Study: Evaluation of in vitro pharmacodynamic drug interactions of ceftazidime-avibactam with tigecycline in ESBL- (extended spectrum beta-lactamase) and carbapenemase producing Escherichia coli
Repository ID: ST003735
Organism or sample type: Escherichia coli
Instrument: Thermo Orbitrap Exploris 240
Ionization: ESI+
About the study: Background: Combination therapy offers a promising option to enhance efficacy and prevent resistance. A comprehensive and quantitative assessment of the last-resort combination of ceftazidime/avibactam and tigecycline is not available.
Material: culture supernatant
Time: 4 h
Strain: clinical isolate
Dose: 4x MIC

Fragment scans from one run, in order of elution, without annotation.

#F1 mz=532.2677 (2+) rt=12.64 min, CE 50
```text
228.430   100
228.398   47
143.081   20
779.415   20
532.274   18
554.306   16
640.794   15
1012.456   15
155.081   15
545.188   15
1053.379   14
127.087   14
625.338   14
171.076   13
293.396   13
113.752   13
145.766   12
```

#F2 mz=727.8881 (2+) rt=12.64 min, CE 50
```text
228.408   100
727.889   63
228.439   21
171.077   19
692.369   14
287.503   12
246.350   12
1386.359   12
```

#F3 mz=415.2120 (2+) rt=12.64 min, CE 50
```text
228.417   100
613.343   31
126.055   29
129.103   25
175.120   24
189.087   24
171.076   21
```

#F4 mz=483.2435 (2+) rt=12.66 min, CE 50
```text
228.425   100
127.088   39
653.346   28
520.507   22
179.256   19
141.103   19
111.344   18
174.166   17
182.276   16
```

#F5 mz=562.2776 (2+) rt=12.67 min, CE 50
```text
228.405   100
228.430   99
859.531   57
426.178   50
1045.655   49
221.626   48
448.328   48
```

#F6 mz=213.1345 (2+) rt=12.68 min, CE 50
```text
110.071   100
86.096   25
175.119   21
70.065   20
83.060   19
93.045   13
288.203   11
116.071   7
60.055   7
158.092   4
228.403   4
156.113   3
69.070   3
56.049   3
```

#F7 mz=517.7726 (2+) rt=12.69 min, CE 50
```text
228.412   100
127.088   17
130.087   13
158.683   10
129.101   10
353.136   9
```

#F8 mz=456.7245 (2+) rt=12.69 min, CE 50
```text
228.433   100
228.400   70
187.108   55
129.102   36
127.087   35
485.487   24
538.767   23
143.239   20
104.178   20
99.908   18
```

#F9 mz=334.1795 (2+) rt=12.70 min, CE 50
```text
127.086   100
228.432   66
513.280   53
84.081   47
129.103   41
228.400   34
155.082   31
175.119   28
85.084   25
86.060   24
130.106   15
448.136   15
233.668   14
```

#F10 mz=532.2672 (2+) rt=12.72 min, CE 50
```text
228.404   100
228.435   58
155.082   38
554.300   37
127.087   33
722.389   28
158.092   28
892.481   28
361.705   27
779.409   24
128.410   23
326.239   23
448.532   22
155.584   21
608.587   21
473.017   20
193.665   20
```

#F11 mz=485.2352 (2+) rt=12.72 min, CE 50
```text
228.407   100
228.438   33
128.431   15
533.934   13
571.290   13
129.103   13
313.643   13
209.550   11
```

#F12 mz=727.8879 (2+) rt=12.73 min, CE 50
```text
727.885   100
228.430   91
228.399   49
171.076   29
215.996   22
269.627   20
306.779   20
166.661   18
```

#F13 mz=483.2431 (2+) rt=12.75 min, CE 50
```text
228.426   100
724.382   26
155.082   16
228.394   15
872.919   13
621.769   12
127.087   12
904.986   11
122.207   10
```

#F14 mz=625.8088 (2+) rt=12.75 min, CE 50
```text
228.429   100
171.076   24
738.344   24
213.412   23
217.109   20
324.295   20
```

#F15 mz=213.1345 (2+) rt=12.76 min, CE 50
```text
110.071   100
86.096   27
83.060   22
175.119   22
70.065   21
93.045   14
288.203   10
60.056   9
228.418   8
116.070   7
69.070   4
158.092   4
56.050   4
130.098   3
156.114   3
```

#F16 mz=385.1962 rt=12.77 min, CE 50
```text
228.410   100
70.065   68
127.761   14
53.327   13
50.297   12
65.567   12
```

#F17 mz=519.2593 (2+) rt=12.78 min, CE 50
```text
228.425   100
1002.366   17
186.444   17
226.628   16
497.271   15
187.108   15
131.508   14
```

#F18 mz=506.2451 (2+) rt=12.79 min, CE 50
```text
228.430   100
180.077   71
134.071   44
116.367   37
111.479   36
109.558   33
406.398   32
318.206   32
```

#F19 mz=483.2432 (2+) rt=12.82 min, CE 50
```text
228.405   100
228.436   54
724.371   27
127.086   27
596.311   25
462.836   24
364.978   22
156.551   21
250.001   20
144.184   20
158.868   20
```

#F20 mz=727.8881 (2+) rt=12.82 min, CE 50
```text
228.426   100
727.891   88
171.077   34
1288.734   24
556.510   23
708.203   20
242.629   19
```

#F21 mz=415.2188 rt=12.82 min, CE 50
```text
228.407   100
84.081   35
228.439   30
70.065   23
209.961   10
50.387   10
67.762   10
73.328   10
68.757   10
```

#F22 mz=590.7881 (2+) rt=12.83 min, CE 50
```text
228.418   100
1086.084   14
1088.737   12
147.077   12
```

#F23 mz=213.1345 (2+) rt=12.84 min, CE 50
```text
110.071   100
86.096   24
175.119   23
70.065   21
83.060   18
93.045   13
288.202   12
116.071   8
60.056   6
158.093   6
228.429   5
228.402   5
72.081   5
69.070   4
58.065   4
56.050   4
```

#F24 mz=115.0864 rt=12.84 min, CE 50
```text
70.065   100
115.087   7
97.076   3
```

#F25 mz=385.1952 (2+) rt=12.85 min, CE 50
```text
228.408   100
228.439   24
84.081   10
526.294   9
163.596   8
95.389   8
209.485   8
127.087   7
196.389   7
100.270   6
```

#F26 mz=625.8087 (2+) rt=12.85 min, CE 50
```text
228.402   100
228.434   83
158.863   20
253.206   19
456.799   17
230.115   16
244.169   16
197.874   16
```

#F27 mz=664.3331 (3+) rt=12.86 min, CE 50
```text
228.429   100
649.669   50
228.398   28
650.330   26
650.002   26
667.361   25
496.269   22
222.101   21
222.344   20
1340.839   20
856.471   20
1083.848   20
466.404   19
879.216   18
585.957   17
183.341   15
```

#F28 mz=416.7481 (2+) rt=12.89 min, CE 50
```text
228.418   100
173.128   67
486.269   23
632.370   20
358.637   17
171.970   16
128.107   15
181.520   15
496.835   15
162.218   15
95.115   14
211.031   14
198.816   13
```

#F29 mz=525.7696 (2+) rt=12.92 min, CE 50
```text
228.422   100
110.072   33
582.262   30
228.396   29
125.685   26
129.101   25
```

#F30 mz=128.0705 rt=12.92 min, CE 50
```text
82.065   100
128.071   48
100.075   25
55.054   23
```

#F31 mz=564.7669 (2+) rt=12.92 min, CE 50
```text
228.432   100
228.399   60
187.109   18
542.553   13
1009.052   13
190.266   13
424.056   10
555.686   10
426.654   9
```

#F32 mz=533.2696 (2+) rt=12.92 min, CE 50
```text
228.407   100
228.438   27
612.310   25
187.108   25
129.102   24
132.712   23
902.694   21
541.583   20
776.290   19
```

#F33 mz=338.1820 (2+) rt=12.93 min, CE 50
```text
175.119   100
338.182   94
112.087   58
321.153   47
136.076   37
228.421   20
279.133   19
116.071   18
158.092   18
278.151   17
140.082   16
98.060   15
157.109   12
110.060   11
107.050   9
84.081   9
383.408   9
160.537   8
115.087   8
206.092   8
276.269   8
294.517   7
120.346   7
121.519   7
```

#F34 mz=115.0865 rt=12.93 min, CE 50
```text
70.065   100
115.087   9
68.864   3
64.831   3
```

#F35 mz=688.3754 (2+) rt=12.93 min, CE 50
```text
228.418   100
688.372   25
171.077   24
143.082   19
603.319   18
618.733   14
228.396   10
```

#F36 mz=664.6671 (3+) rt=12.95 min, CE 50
```text
228.408   100
650.334   34
1398.828   22
1124.500   22
181.943   21
649.667   20
355.266   19
166.672   18
```

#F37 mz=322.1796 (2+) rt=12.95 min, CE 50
```text
228.401   100
228.434   97
70.065   96
84.081   63
128.071   60
150.103   43
94.338   42
116.674   35
72.565   34
128.997   34
371.182   34
152.486   32
177.813   31
```

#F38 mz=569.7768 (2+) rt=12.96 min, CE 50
```text
228.417   100
468.026   13
879.619   13
437.269   12
344.983   12
788.722   12
1122.006   12
267.826   12
186.959   11
306.946   11
487.969   11
130.161   10
```

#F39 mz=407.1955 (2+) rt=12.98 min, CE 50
```text
228.426   100
129.103   84
586.467   23
205.933   23
471.425   21
280.535   21
169.072   20
```

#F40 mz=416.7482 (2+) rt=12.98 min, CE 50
```text
228.408   100
173.130   14
```

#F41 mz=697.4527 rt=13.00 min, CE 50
```text
175.118   100
228.427   30
100.673   13
224.185   10
```

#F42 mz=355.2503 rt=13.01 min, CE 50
```text
228.404   100
228.435   58
152.120   19
85.868   19
61.016   16
```

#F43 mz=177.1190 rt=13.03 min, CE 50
```text
70.065   100
60.056   40
71.068   32
118.075   18
72.072   13
61.059   5
132.103   5
160.098   5
117.074   4
130.098   4
61.053   4
72.066   4
72.081   3
```

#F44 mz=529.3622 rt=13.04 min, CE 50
```text
228.418   100
95.423   16
75.490   16
424.926   15
160.208   15
61.275   14
64.380   14
```

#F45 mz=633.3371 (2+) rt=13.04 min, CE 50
```text
228.404   100
228.436   64
405.226   19
899.120   18
493.478   16
1199.372   16
169.903   14
```

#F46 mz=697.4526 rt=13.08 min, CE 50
```text
358.259   100
537.687   94
319.663   81
127.088   70
```

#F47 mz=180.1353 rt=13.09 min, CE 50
```text
73.075   100
74.079   75
61.059   41
180.135   19
```

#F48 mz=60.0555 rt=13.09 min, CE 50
```text
60.056   100
43.018   56
43.029   22
42.034   10
```

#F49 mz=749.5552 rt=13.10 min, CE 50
```text
228.412   100
345.105   42
371.852   39
474.689   37
```

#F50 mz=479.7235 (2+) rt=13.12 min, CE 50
```text
228.421   100
445.451   19
228.365   19
848.585   18
452.632   17
149.477   17
228.484   16
```

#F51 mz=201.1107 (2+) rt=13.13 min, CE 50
```text
70.065   100
228.405   29
228.436   13
84.044   9
175.119   7
310.538   7
95.347   6
116.070   6
221.699   6
304.161   6
365.504   6
50.624   6
```
